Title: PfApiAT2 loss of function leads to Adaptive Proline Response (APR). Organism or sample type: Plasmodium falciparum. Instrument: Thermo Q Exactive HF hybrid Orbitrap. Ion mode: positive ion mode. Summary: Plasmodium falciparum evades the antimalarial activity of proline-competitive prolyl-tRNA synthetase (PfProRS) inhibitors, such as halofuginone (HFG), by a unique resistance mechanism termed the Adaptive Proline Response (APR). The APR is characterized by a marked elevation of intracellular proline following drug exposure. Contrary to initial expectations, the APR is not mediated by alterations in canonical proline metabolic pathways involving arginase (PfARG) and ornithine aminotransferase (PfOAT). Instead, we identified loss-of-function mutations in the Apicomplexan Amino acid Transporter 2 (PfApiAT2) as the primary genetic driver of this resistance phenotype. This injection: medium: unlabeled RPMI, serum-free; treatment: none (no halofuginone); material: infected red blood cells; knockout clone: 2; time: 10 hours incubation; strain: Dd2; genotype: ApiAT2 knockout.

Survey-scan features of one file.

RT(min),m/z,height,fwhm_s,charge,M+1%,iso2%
6.62,427.389,2.8e5,3,-,-,-
6.62,214.100,2.4e5,2,-,-,-
6.62,89.841,2.3e6,4,-,-,-
6.62,796.582,2.2e6,3,-,-,-
6.62,794.566,1.4e6,4,1,52,-
6.62,89.840,9.9e5,4,-,-,-
6.62,770.602,8.0e5,4,1,46,-
6.62,772.618,7.0e5,3,1,48,-
6.63,86.727,5.1e5,1,-,-,-
6.63,87.397,3.1e5,1,-,-,-
6.63,87.061,3.0e5,3,-,-,-
6.63,750.540,2.4e5,2,-,-,-
6.63,87.062,8.1e5,3,-,-,-
6.63,758.602,4.8e5,4,1,54,-
6.63,87.175,4.6e5,2,-,-,-
6.63,87.510,4.6e5,1,-,-,-
6.63,89.951,4.2e5,4,-,-,-
6.63,86.951,1.9e6,2,-,-,-
6.63,90.401,2.7e5,3,-,-,-
6.64,768.587,2.3e6,3,1,54,-
6.64,86.838,2.9e5,3,-,-,-
6.64,87.733,1.3e6,4,-,-,-
6.64,798.597,1.2e6,5,1,55,-
6.64,87.509,1.0e6,3,-,-,-
6.64,87.733,5.5e5,1,-,-,-
6.64,87.509,3.8e5,1,-,-,-
6.64,83.060,2.7e5,3,-,-,-
6.64,86.725,2.5e5,3,-,-,-
6.65,87.845,4.2e5,2,-,-,-
6.65,742.572,1.9e6,4,-,-,-
6.65,768.551,4.0e5,3,1,66,-
6.65,778.537,3.1e5,3,1,44,-
6.65,276.100,2.5e5,5,-,-,-
6.66,140.143,4.9e5,4,-,-,-
6.66,450.357,2.5e5,4,-,-,-
6.66,87.286,6.8e5,2,-,-,-
6.67,87.621,2.2e6,2,-,-,-
6.67,87.510,2.0e6,3,-,-,-
6.67,87.175,1.7e6,3,-,-,-
6.67,87.397,1.5e6,4,-,-,-
6.67,743.576,8.9e5,4,-,-,-
6.67,87.846,6.7e5,3,-,-,-
6.67,87.173,4.6e5,3,-,-,-
6.67,197.151,3.7e5,3,-,-,-
6.67,740.556,3.3e5,4,-,-,-
6.67,86.065,3.0e5,3,-,-,-
6.67,196.648,2.8e5,3,-,-,-
6.67,84.508,2.2e6,1,-,-,-
6.69,84.731,5.3e5,1,-,-,-
6.69,789.693,3.3e5,4,-,-,-
6.69,84.507,2.0e6,1,-,-,-
6.69,730.572,1.7e6,3,1,41,13
6.69,728.557,4.2e5,3,1,47,-
6.70,84.283,3.8e5,1,-,-,-
6.70,86.065,5.3e5,3,-,-,-
6.71,84.731,9.1e5,2,-,-,-
6.71,770.566,7.5e5,5,1,51,-
6.71,716.556,4.2e5,5,1,57,-
6.73,414.357,4.0e5,5,-,-,-
6.74,84.396,1.7e6,2,-,-,-
6.74,84.283,1.4e6,3,-,-,-
6.74,84.731,1.2e6,3,-,-,-
6.74,190.144,7.4e5,4,-,-,-
6.74,190.395,3.7e5,4,-,-,-
6.74,168.906,2.6e5,3,-,-,-
6.74,189.640,2.3e5,4,-,-,-
6.75,84.618,2.0e6,5,-,-,-
6.75,81.393,1.3e6,2,-,-,-
6.75,74.096,9.3e5,3,-,-,-
6.75,82.951,6.8e5,3,-,-,-
6.75,81.616,6.2e5,1,-,-,-
6.75,84.060,5.4e5,2,-,-,-
6.75,424.341,3.2e5,3,1,25,-
6.75,83.062,3.0e5,3,-,-,-
6.76,744.552,2.6e6,3,1,51,-
6.76,81.392,4.8e5,2,-,-,-
6.76,81.840,3.2e5,1,-,-,-
6.77,81.729,2.1e6,2,-,-,-
6.77,81.394,1.8e6,2,-,-,-
6.77,81.505,7.0e5,3,-,-,-
6.78,718.573,5.6e5,3,1,43,-
6.78,81.840,4.6e5,2,-,-,-
6.78,81.169,2.5e5,2,-,-,-
6.78,748.615,2.4e5,4,1,34,-
6.78,81.616,2.1e6,3,-,-,-
6.78,754.533,1.1e6,4,-,-,-
6.78,690.540,3.3e5,3,-,-,-
6.78,183.640,3.0e5,3,-,-,-
6.79,81.728,7.5e5,2,-,-,-
6.79,101.071,6.8e5,2,-,-,-
6.79,231.116,6.0e5,98,-,-,-
6.79,72.081,3.8e5,5,-,-,-
6.79,718.536,1.8e6,3,1,48,-
6.79,118.065,6.7e5,7,-,-,-
6.79,755.536,5.2e5,4,-,-,-
6.80,728.520,2.4e6,3,1,44,-
6.80,793.615,2.1e6,2,1,44,13
6.80,78.503,1.1e6,1,-,-,-
6.80,742.535,1.0e6,4,1,38,-
6.80,128.131,8.4e5,1,-,-,-
